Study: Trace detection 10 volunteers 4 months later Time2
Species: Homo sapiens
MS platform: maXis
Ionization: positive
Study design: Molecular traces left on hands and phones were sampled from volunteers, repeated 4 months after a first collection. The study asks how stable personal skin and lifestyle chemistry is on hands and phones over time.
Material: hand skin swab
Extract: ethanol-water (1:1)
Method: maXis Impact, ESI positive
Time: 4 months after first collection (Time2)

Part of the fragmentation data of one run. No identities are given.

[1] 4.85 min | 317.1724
Mass,int
313.215,0.49
300.167,0.61
299.163,1.00
284.162,0.45
275.034,0.45
210.085,0.51
168.076,0.50
159.081,0.42
151.081,0.46
130.061,0.44
115.042,0.43
109.103,0.42
99.111,0.42
83.095,0.48

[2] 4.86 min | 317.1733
Mass,int
317.172,1.00
315.144,0.58
299.161,0.66
284.289,0.45
284.195,0.46
269.137,0.49
268.139,0.49
235.015,0.47
217.076,0.46
207.106,0.48
158.995,0.66
129.076,0.51
125.060,0.44
83.086,0.46

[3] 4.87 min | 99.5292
Mass,int
97.012,0.64
91.003,0.65
89.000,0.69
88.020,1.00

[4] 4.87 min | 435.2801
Mass,int
435.282,1.00
433.259,0.35
433.208,0.12
432.769,0.12
417.273,0.21
410.144,0.13
405.169,0.17
393.197,0.12
367.223,0.11
316.183,0.11
291.074,0.11
139.049,0.26
125.094,0.11
87.080,0.11

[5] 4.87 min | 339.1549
Mass,int
339.155,1.00
337.294,0.34
337.236,0.47
331.667,0.31
321.196,0.31
283.132,0.35
259.088,0.35
208.139,0.26
207.109,0.33
175.101,0.26
161.090,0.27
141.120,0.29
133.100,0.26
133.059,0.33

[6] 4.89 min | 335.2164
Mass,int
335.219,1.00
315.102,0.31
279.243,0.36
272.140,0.32
263.128,0.33
263.089,0.35
244.105,0.30
189.088,0.31
158.973,0.35
143.996,0.36
139.111,0.29
132.124,0.31
125.020,0.30
97.102,0.42

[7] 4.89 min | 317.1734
Mass,int
317.171,0.83
299.164,0.95
292.138,0.76
290.145,0.81
284.133,0.70
275.132,0.71
261.153,0.93
260.237,1.00
259.105,0.94
252.092,0.90
235.143,0.83
202.110,0.90
191.105,0.70
121.101,0.77

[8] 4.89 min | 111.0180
Mass,int
109.068,0.35
109.018,0.34
106.013,0.23
102.035,0.56
100.012,0.58
99.071,0.20
99.014,0.40
99.000,0.49
97.028,0.68
97.006,0.84
88.022,0.53
88.005,0.56
83.059,0.41
79.017,1.00

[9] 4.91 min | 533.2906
Mass,int
533.297,1.00
531.358,0.11
531.284,0.06
527.803,0.05
519.464,0.06
490.305,0.07
387.235,0.06
373.218,0.08
363.220,0.07
348.122,0.07
347.094,0.11
294.235,0.07
230.101,0.07
171.099,0.06

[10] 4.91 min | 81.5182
Mass,int
79.293,0.25
79.017,1.00
78.998,0.41

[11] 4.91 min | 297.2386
Mass,int
293.146,0.59
290.141,0.65
284.131,0.54
280.231,0.55
279.234,1.00
268.065,0.50
261.227,0.61
181.088,0.52
170.029,0.64
160.024,0.50
149.127,0.50
125.058,0.53
123.116,0.65
122.102,0.55

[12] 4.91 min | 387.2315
Mass,int
385.178,0.76
384.715,0.76
371.226,0.70
349.666,0.96
319.665,0.66
313.170,0.65
300.211,0.64
287.149,0.72
221.154,0.67
208.096,0.70
191.092,0.65
177.107,0.65
173.119,0.68
163.074,1.00

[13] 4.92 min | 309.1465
Mass,int
289.152,1.00
276.150,0.58
273.258,0.56
266.103,0.61
249.141,0.79
248.114,0.64
218.195,0.53
207.150,0.55
193.155,0.62
189.033,0.59
183.129,0.57
169.099,0.55
147.117,0.71
107.084,0.55

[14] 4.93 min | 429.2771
Mass,int
429.282,1.00
427.228,0.23
409.093,0.21
408.172,0.20
387.231,0.26
341.078,0.17
331.081,0.24
281.164,0.19
278.168,0.20
230.131,0.16
210.136,0.16
197.052,0.17
129.101,0.19
107.088,0.19

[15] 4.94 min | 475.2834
Mass,int
475.288,1.00
473.300,0.15
473.252,0.11
385.231,0.10
317.197,0.12
311.122,0.08
285.169,0.14
270.298,0.09
269.151,0.10
265.137,0.09
261.146,0.15
245.146,0.14
241.107,0.09
139.106,0.08

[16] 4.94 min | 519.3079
Mass,int
519.313,1.00
517.379,0.07
517.290,0.15
517.225,0.08
516.357,0.06
492.140,0.06
485.321,0.07
385.211,0.08
335.196,0.07
249.149,0.08
248.104,0.07
186.870,0.07
123.050,0.06
101.064,0.08

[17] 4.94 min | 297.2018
Mass,int
297.205,1.00
281.210,0.54
280.262,0.68
279.231,0.77
275.132,0.60
257.241,0.49
243.108,0.55
239.124,0.49
233.222,0.65
211.069,0.51
195.132,0.47
119.084,0.54
109.099,0.46
107.053,0.48

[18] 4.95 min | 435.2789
Mass,int
435.284,1.00
433.298,0.07
433.254,0.09
433.155,0.20
417.286,0.06
334.181,0.06
292.172,0.06
281.043,0.06
259.092,0.07
252.124,0.06
183.062,0.06
177.091,0.07
149.096,0.06
139.048,0.16

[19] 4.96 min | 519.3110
Mass,int
519.314,1.00
517.312,0.32
517.301,0.26
498.274,0.13
473.254,0.13
421.990,0.13
363.205,0.14
334.221,0.12
281.250,0.13
245.058,0.12
225.105,0.12
212.126,0.13
180.021,0.13
131.076,0.14

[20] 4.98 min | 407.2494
Mass,int
407.253,1.00
405.219,0.28
391.230,0.18
390.234,0.20
389.241,0.64
387.240,0.13
339.217,0.14
337.193,0.13
189.110,0.14
171.152,0.12
146.108,0.14
129.054,0.15
121.039,0.30
101.058,0.12

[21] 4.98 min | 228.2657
Mass,int
228.269,1.00
215.064,0.12
211.165,0.11
210.165,0.15
209.085,0.10
206.000,0.10
181.152,0.10
127.107,0.13
123.076,0.09
119.974,0.09
93.069,0.11
90.973,0.08
83.086,0.11
79.035,0.11

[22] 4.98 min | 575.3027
Mass,int
573.305,0.47
572.329,0.44
564.192,0.40
558.295,0.60
557.300,0.41
539.282,0.57
459.244,0.55
415.232,0.44
387.203,0.55
337.105,0.40
268.156,0.40
255.132,0.44
227.127,1.00
171.101,0.50

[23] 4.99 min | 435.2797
Mass,int
435.277,1.00
433.257,0.49
433.157,0.38
414.311,0.30
403.101,0.32
377.253,0.28
373.051,0.26
365.135,0.32
333.143,0.34
315.130,0.40
271.208,0.26
211.101,0.28
183.175,0.26
124.081,0.32

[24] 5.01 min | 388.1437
Mass,int
383.140,0.30
374.128,0.15
367.118,0.12
366.135,0.22
365.130,1.00
364.110,0.10
348.116,0.14
347.123,0.30
322.289,0.13
277.178,0.13
275.152,0.69
257.143,0.39
239.129,0.37
203.071,0.13

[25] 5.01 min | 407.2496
Mass,int
407.253,0.44
407.247,0.52
405.263,0.40
405.224,0.46
390.180,0.45
383.138,0.94
373.258,0.44
366.133,0.42
365.129,1.00
347.117,0.65
257.140,0.61
239.131,0.72
191.149,0.39
171.009,0.39

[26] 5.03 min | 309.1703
Mass,int
275.199,0.09
250.231,0.11
195.173,0.10
184.174,0.27
183.173,1.00
165.159,0.10
161.101,0.10
155.104,0.10
123.117,0.10
109.098,0.19
99.117,0.09
95.086,0.22
86.102,0.09
85.099,0.09

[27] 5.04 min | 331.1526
Mass,int
331.154,0.26
167.002,0.11
149.991,0.05
148.986,1.00
109.097,0.04

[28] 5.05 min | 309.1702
Mass,int
293.208,0.13
290.215,0.07
275.190,0.07
184.174,0.14
183.173,1.00
165.159,0.13
125.100,0.06
124.120,0.06
109.098,0.16
99.115,0.07
96.089,0.11
95.085,0.23
85.099,0.11
81.066,0.06

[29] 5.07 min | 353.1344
Mass,int
353.137,1.00
351.213,0.11
351.172,0.07
331.294,0.04
319.185,0.04
317.218,0.04
309.187,0.04
267.189,0.04
184.171,0.07
165.086,0.04
161.100,0.04
136.078,0.04
101.060,0.04
80.909,0.05

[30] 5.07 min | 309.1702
Mass,int
291.195,0.25
201.124,0.14
191.141,0.11
184.179,0.18
183.175,1.00
167.145,0.19
165.168,0.14
134.059,0.10
127.074,0.13
123.114,0.26
109.098,0.18
99.115,0.11
95.084,0.29
81.069,0.13

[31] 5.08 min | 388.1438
Mass,int
384.148,0.12
383.141,0.40
367.168,0.12
367.128,0.16
365.131,1.00
348.125,0.18
347.118,0.25
329.175,0.12
293.154,0.19
275.149,0.31
257.141,0.76
240.132,0.12
239.129,0.31
160.096,0.12

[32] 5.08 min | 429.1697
Mass,int
388.144,0.10
383.142,0.55
367.129,0.10
366.134,0.22
365.130,1.00
348.128,0.12
347.119,0.47
313.190,0.08
276.154,0.08
275.155,0.22
258.143,0.13
257.141,0.35
240.136,0.15
239.131,0.46

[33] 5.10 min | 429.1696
Mass,int
384.141,0.17
383.142,0.49
367.129,0.13
366.134,0.21
365.129,1.00
348.124,0.21
347.120,0.48
341.128,0.20
323.121,0.13
305.108,0.20
275.152,0.55
257.142,0.64
239.129,0.44
136.919,0.15

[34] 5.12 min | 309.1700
Mass,int
309.170,0.19
307.276,0.19
307.144,0.20
291.135,0.22
290.216,0.20
265.175,0.18
213.084,0.20
184.183,0.17
183.174,1.00
167.099,0.19
142.936,0.66
95.085,0.37
85.101,0.20
83.086,0.40

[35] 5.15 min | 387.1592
Mass,int
382.164,0.48
366.182,0.38
365.133,0.75
364.148,0.65
359.137,0.64
341.131,1.00
323.117,0.38
305.109,0.39
275.148,0.37
268.256,0.50
243.163,0.32
239.128,0.45
154.932,0.78
136.921,0.35

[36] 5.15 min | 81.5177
Mass,int
79.019,1.00

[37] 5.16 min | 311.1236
Mass,int
311.126,1.00
293.222,0.05
292.206,0.05
291.191,0.05
283.146,0.06
277.216,0.07
229.069,0.05
183.173,0.12
153.093,0.05
151.110,0.06
142.937,0.19
113.091,0.05
97.063,0.05
85.103,0.04

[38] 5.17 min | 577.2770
Mass,int
575.352,0.10
575.315,0.12
541.136,0.05
521.366,0.06
314.191,0.06
313.116,0.06
312.128,0.17
311.126,1.00
228.268,0.08
227.129,0.08
171.099,0.15
142.936,0.09
107.084,0.05
89.062,0.05

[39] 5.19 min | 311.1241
Mass,int
311.125,1.00
304.690,0.06
294.220,0.07
282.136,0.06
277.230,0.12
236.959,0.07
225.093,0.06
188.987,0.09
173.132,0.07
159.041,0.06
153.118,0.06
142.938,0.23
129.103,0.07
85.103,0.06

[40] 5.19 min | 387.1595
Mass,int
383.147,0.49
371.218,0.31
368.234,0.39
365.135,0.49
364.140,0.51
359.140,0.68
347.144,0.28
344.884,0.33
342.126,0.29
341.126,1.00
326.864,0.40
323.122,0.37
154.932,0.64
136.919,0.96

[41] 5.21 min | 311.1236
Mass,int
311.126,1.00
309.207,0.11
293.245,0.11
292.197,0.14
291.191,0.15
277.220,0.11
264.195,0.10
251.167,0.12
250.124,0.11
241.822,0.11
143.104,0.10
142.938,0.47
127.038,0.14
99.044,0.11

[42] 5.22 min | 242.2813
Mass,int
242.284,1.00
230.104,0.07
227.095,0.06
223.213,0.06
218.101,0.07
203.145,0.05
203.108,0.08
200.110,0.06
179.175,0.05
153.057,0.06
152.988,0.06
123.081,0.08
115.962,0.06
109.099,0.06

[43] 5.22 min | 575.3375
Mass,int
573.311,0.31
558.339,0.18
557.328,0.72
555.368,0.21
555.331,0.19
415.231,0.29
387.239,0.38
369.223,0.49
311.127,1.00
245.140,0.19
227.127,0.38
189.113,0.27
171.100,0.38
125.094,0.22

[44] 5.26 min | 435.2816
Mass,int
435.283,1.00
418.279,0.12
417.272,0.43
389.212,0.10
387.045,0.12
365.155,0.12
341.127,0.17
323.120,0.23
315.130,0.14
291.159,0.12
279.230,0.14
172.948,0.11
121.037,0.23
97.100,0.11

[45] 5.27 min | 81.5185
Mass,int
79.520,1.00
79.014,0.72

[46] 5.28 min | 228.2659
Mass,int
228.268,1.00
212.231,0.02
209.152,0.03
204.136,0.02
191.178,0.02
185.203,0.02
173.082,0.02
163.968,0.03
151.042,0.02
142.859,0.02
134.108,0.02
121.101,0.03
99.117,0.02
97.104,0.02

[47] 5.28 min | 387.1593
Mass,int
385.228,0.38
368.728,0.29
364.153,0.62
359.143,0.67
348.156,0.31
341.131,0.86
323.118,0.43
305.110,0.43
279.098,0.34
209.056,0.29
171.103,0.31
154.927,0.67
136.922,1.00
129.094,0.34

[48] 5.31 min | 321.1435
Mass,int
321.144,1.00
319.241,0.17
319.176,0.30
267.065,0.17
263.082,0.27
245.104,0.36
245.072,0.28
237.106,0.17
227.060,0.50
206.117,0.16
189.116,0.30
97.099,0.28
94.080,0.16
83.033,0.16

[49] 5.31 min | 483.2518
Mass,int
483.257,1.00
481.271,0.16
419.112,0.07
407.074,0.07
372.186,0.07
353.142,0.07
341.129,0.09
311.131,0.07
210.113,0.06
209.135,0.06
147.115,0.07
114.092,0.07
109.066,0.07
85.103,0.07

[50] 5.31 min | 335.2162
Mass,int
335.218,1.00
333.204,0.16
304.144,0.13
299.091,0.11
289.138,0.10
260.211,0.11
257.087,0.13
229.081,0.10
228.185,0.10
201.149,0.10
161.052,0.11
151.064,0.10
134.071,0.11
89.075,0.13

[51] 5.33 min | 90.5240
Mass,int
90.523,0.37
88.023,1.00
79.018,0.60
78.884,0.25

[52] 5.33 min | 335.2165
Mass,int
335.217,1.00
286.131,0.07
266.212,0.06
240.135,0.07
223.070,0.06
214.259,0.08
212.138,0.07
207.098,0.07
198.076,0.07
183.172,0.06
150.978,0.06
125.062,0.07
116.924,0.08
110.066,0.06

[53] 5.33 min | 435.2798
Mass,int
435.283,1.00
433.227,0.20
417.275,0.28
417.195,0.10
397.701,0.12
359.130,0.13
351.149,0.11
341.131,0.17
190.951,0.11
173.092,0.10
167.138,0.10
139.051,0.13
122.100,0.11
121.040,0.26

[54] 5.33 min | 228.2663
Mass,int
228.267,1.00
211.174,0.09
209.958,0.09
209.102,0.09
189.053,0.09
151.857,0.08
151.074,0.11
145.954,0.10
140.118,0.09
130.041,0.10
127.107,0.09
99.041,0.09
98.099,0.09
85.099,0.12

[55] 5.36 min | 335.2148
Mass,int
335.219,1.00
333.189,0.15
319.185,0.11
316.177,0.12
295.194,0.11
271.126,0.13
270.295,0.13
270.253,0.10
266.203,0.13
265.117,0.13
236.142,0.12
202.079,0.13
105.067,0.11
83.050,0.11

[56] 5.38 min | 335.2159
Mass,int
335.221,1.00
333.212,0.10
333.133,0.11
317.189,0.11
316.208,0.10
313.140,0.11
301.218,0.10
279.018,0.11
267.201,0.14
231.125,0.14
173.131,0.11
151.147,0.11
146.098,0.10
135.119,0.12

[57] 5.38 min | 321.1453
Mass,int
321.148,1.00
319.298,0.26
305.106,0.19
301.191,0.21
279.188,0.17
259.204,0.17
259.159,0.17
254.249,0.18
243.098,0.19
228.242,0.19
227.053,0.17
197.077,0.18
178.965,0.18
176.080,0.27

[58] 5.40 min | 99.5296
Mass,int
98.006,0.96
91.024,0.79
88.021,1.00

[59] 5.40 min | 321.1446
Mass,int
321.147,1.00
306.997,0.10
302.202,0.10
296.176,0.10
293.050,0.13
281.130,0.11
275.093,0.10
229.079,0.09
227.058,0.09
191.014,0.12
171.074,0.12
161.025,0.11
145.099,0.10
125.943,0.10

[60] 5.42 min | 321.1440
Mass,int
321.146,1.00
267.163,0.14
259.169,0.14
245.067,0.10
241.055,0.12
223.103,0.12
204.096,0.12
193.087,0.09
176.085,0.09
173.092,0.12
157.121,0.11
153.195,0.10
111.114,0.12
83.088,0.11

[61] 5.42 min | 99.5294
Mass,int
91.026,1.00
88.022,0.99
82.015,0.87
79.019,0.97

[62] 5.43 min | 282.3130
Mass,int
282.315,1.00
280.293,0.08
267.179,0.08
204.184,0.08
203.139,0.10
202.966,0.09
173.121,0.08
172.128,0.10
147.120,0.10
135.080,0.10
129.099,0.08
111.079,0.08
99.085,0.08
89.060,0.09

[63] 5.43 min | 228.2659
Mass,int
228.267,1.00
209.183,0.15
205.021,0.17
204.122,0.18
195.113,0.19
189.110,0.16
186.095,0.22
185.117,0.25
184.100,0.16
182.077,0.22
114.957,0.17
111.083,0.17
109.097,0.15
86.095,0.23

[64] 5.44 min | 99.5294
Mass,int
98.006,0.77
97.007,1.00
93.901,0.17
87.999,0.62

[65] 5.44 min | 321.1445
Mass,int
321.145,1.00
319.217,0.11
305.219,0.10
305.194,0.12
303.884,0.11
303.180,0.11
279.198,0.15
276.160,0.10
275.096,0.10
251.028,0.12
235.045,0.11
203.105,0.10
179.037,0.10
85.094,0.10

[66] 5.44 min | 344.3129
Mass,int
342.374,0.47
342.132,0.51
333.708,0.49
326.301,0.76
310.298,0.42
309.299,0.69
308.294,1.00
278.282,0.61
261.146,0.43
241.234,0.42
240.231,0.70
184.070,0.46
141.092,0.44
90.055,0.43

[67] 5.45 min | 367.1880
Mass,int
367.191,1.00
365.219,0.16
365.188,0.15
365.134,0.28
363.105,0.20
356.688,0.14
326.171,0.14
273.159,0.15
236.115,0.16
221.121,0.17
211.087,0.22
201.116,0.13
179.093,0.13
125.134,0.15

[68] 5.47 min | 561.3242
Mass,int
561.328,1.00
559.324,0.20
558.872,0.10
523.317,0.10
434.867,0.10
389.296,0.09
359.212,0.10
345.203,0.13
321.149,0.11
297.167,0.10
259.162,0.09
249.147,0.09
146.103,0.09
137.095,0.09

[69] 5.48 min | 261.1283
Mass,int
261.130,1.00
244.136,0.16
242.909,0.17
242.115,0.17
237.076,0.23
222.212,0.20
221.166,0.27
219.131,0.25
203.142,0.21
192.083,0.19
183.097,0.21
145.097,0.17
123.114,0.16
119.094,0.18

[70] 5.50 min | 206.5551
Mass,int
204.064,0.20
197.011,0.54
195.047,0.56
186.041,0.14
179.003,0.44
170.129,0.16
169.088,0.14
162.988,0.16
160.989,0.39
143.993,0.12
117.001,0.15
105.032,1.00
102.968,0.12
95.046,0.13

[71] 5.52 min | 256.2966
Mass,int
256.298,1.00
240.190,0.08
239.207,0.07
232.112,0.11
221.124,0.10
214.250,0.08
214.139,0.05
212.111,0.11
211.130,0.10
209.200,0.07
190.053,0.07
175.149,0.05
160.994,0.06
95.079,0.08

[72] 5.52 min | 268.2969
Mass,int
268.299,1.00
264.948,0.04
263.929,0.05
258.144,0.04
257.119,0.06
251.198,0.04
249.191,0.04
248.176,0.05
236.126,0.06
228.973,0.05
226.990,0.05
161.996,0.04
154.978,0.05
101.018,0.04

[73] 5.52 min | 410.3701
Mass,int
410.372,1.00
377.324,0.15
376.320,0.48
367.375,0.08
350.337,0.10
348.326,0.15
338.336,0.15
333.315,0.08
321.316,0.10
303.306,0.08
252.230,0.08
201.147,0.11
178.108,0.08
175.146,0.08

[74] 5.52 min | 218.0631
Mass,int
215.021,0.14
207.063,0.15
204.057,0.19
197.011,0.26
196.119,0.11
196.043,0.11
195.049,0.72
186.101,0.13
186.044,0.14
182.142,0.11
179.000,0.36
160.989,0.51
106.038,0.17
105.033,1.00

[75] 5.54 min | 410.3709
Mass,int
410.374,1.00
393.350,0.05
377.324,0.15
376.320,0.39
372.218,0.06
367.360,0.06
350.337,0.05
348.328,0.09
338.345,0.14
333.314,0.07
328.249,0.06
321.311,0.05
315.307,0.07
210.179,0.06

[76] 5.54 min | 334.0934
Mass,int
334.094,0.49
332.290,0.24
313.099,0.15
294.193,0.17
274.157,0.18
265.176,0.13
253.250,0.12
253.213,1.00
250.039,0.17
160.992,0.12
150.063,0.21
149.060,0.83
117.002,0.14
105.036,0.16

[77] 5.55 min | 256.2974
Mass,int
256.299,1.00
245.067,0.08
240.233,0.23
232.119,0.08
231.071,0.09
214.248,0.09
201.161,0.08
200.101,0.07
191.009,0.08
111.072,0.07
109.097,0.08
109.064,0.08
95.056,0.07
76.076,0.08

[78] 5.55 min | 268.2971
Mass,int
268.300,1.00
254.166,0.13
254.093,0.11
251.199,0.13
244.117,0.11
237.978,0.12
216.060,0.09
197.019,0.09
194.977,0.09
161.022,0.12
155.045,0.10
121.097,0.09
111.051,0.10
83.084,0.11

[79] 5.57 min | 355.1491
Mass,int
355.152,1.00
331.194,0.07
321.247,0.05
315.151,0.04
313.292,0.04
313.183,0.08
312.134,0.04
298.145,0.04
225.160,0.04
201.141,0.04
193.127,0.06
181.096,0.04
142.938,0.27
91.057,0.09

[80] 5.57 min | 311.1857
Mass,int
295.221,0.72
293.205,1.00
287.024,0.52
281.157,0.53
277.208,0.63
268.271,0.86
228.230,0.58
201.175,0.52
175.128,0.54
117.068,0.51
113.144,0.52
99.117,0.93
86.100,0.65
85.100,0.86

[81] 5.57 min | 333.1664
Mass,int
321.200,0.10
314.184,0.17
312.204,0.11
289.213,0.10
289.142,0.11
254.214,0.21
253.213,1.00
233.069,0.13
231.107,0.12
229.109,0.11
160.059,0.10
149.058,0.25
140.026,0.10
85.064,0.12

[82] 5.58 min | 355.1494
Mass,int
355.151,1.00
353.184,0.03
334.144,0.03
331.191,0.08
320.227,0.03
318.339,0.03
314.177,0.03
313.182,0.08
311.726,0.03
248.766,0.03
185.024,0.03
160.952,0.04
142.938,0.10
141.125,0.03

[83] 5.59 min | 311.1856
Mass,int
293.207,1.00
277.223,0.47
227.068,0.35
215.131,0.34
196.073,0.34
184.073,0.35
177.092,0.70
143.011,0.39
142.997,0.33
127.145,0.62
119.092,0.37
113.134,0.71
85.100,0.62
83.082,0.34

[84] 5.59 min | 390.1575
Mass,int
385.155,0.47
375.268,0.24
371.243,0.29
369.177,0.43
368.144,0.36
367.147,1.00
349.141,0.21
305.202,0.30
287.187,0.80
269.183,0.38
243.156,0.34
227.125,0.28
201.150,0.28
125.096,0.26

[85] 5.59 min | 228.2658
Mass,int
228.268,1.00
209.168,0.04
207.118,0.06
189.009,0.04
186.965,0.05
171.100,0.03
170.084,0.03
168.158,0.06
154.812,0.06
153.194,0.03
152.036,0.03
151.037,0.10
150.177,0.03
105.035,0.04

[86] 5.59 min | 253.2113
Mass,int
253.213,1.00
217.194,0.42
217.126,0.41
184.097,0.42
181.146,0.41
151.118,0.62
137.067,0.48
133.100,0.48
124.114,0.51
121.099,0.52
112.119,0.56
111.083,0.54
99.119,0.46
97.099,0.48

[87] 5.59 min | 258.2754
Mass,int
258.277,1.00
240.234,0.18
219.098,0.19
189.108,0.16
183.174,0.20
164.079,0.18
149.137,0.15
136.932,0.15
125.090,0.17
99.123,0.19
99.087,0.19
97.059,0.18
93.056,0.19
76.072,0.20

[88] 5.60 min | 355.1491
Mass,int
353.214,0.17
332.198,0.16
331.193,0.45
324.172,0.14
314.184,0.16
313.179,1.00
281.127,0.12
265.257,0.12
261.182,0.12
248.079,0.12
163.151,0.13
142.938,0.66
125.091,0.12
109.099,0.12

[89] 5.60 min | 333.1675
Mass,int
315.254,0.10
312.672,0.08
295.225,0.08
294.241,0.09
289.071,0.07
287.685,0.10
254.222,0.19
253.216,1.00
248.107,0.09
240.823,0.08
209.168,0.07
189.982,0.07
149.059,0.29
134.994,0.08

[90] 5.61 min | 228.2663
Mass,int
228.269,1.00
218.119,0.09
210.113,0.06
209.151,0.06
206.034,0.06
192.147,0.08
175.146,0.07
169.125,0.06
153.052,0.06
151.039,0.10
127.112,0.06
109.101,0.07
105.033,0.10
83.090,0.06

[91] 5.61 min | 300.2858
Mass,int
300.288,1.00
290.148,0.18
284.125,0.16
282.289,0.27
281.247,0.18
280.140,0.20
244.058,0.17
226.212,0.24
211.067,0.16
171.134,0.17
111.074,0.16
104.069,0.27
95.089,0.19
85.033,0.17
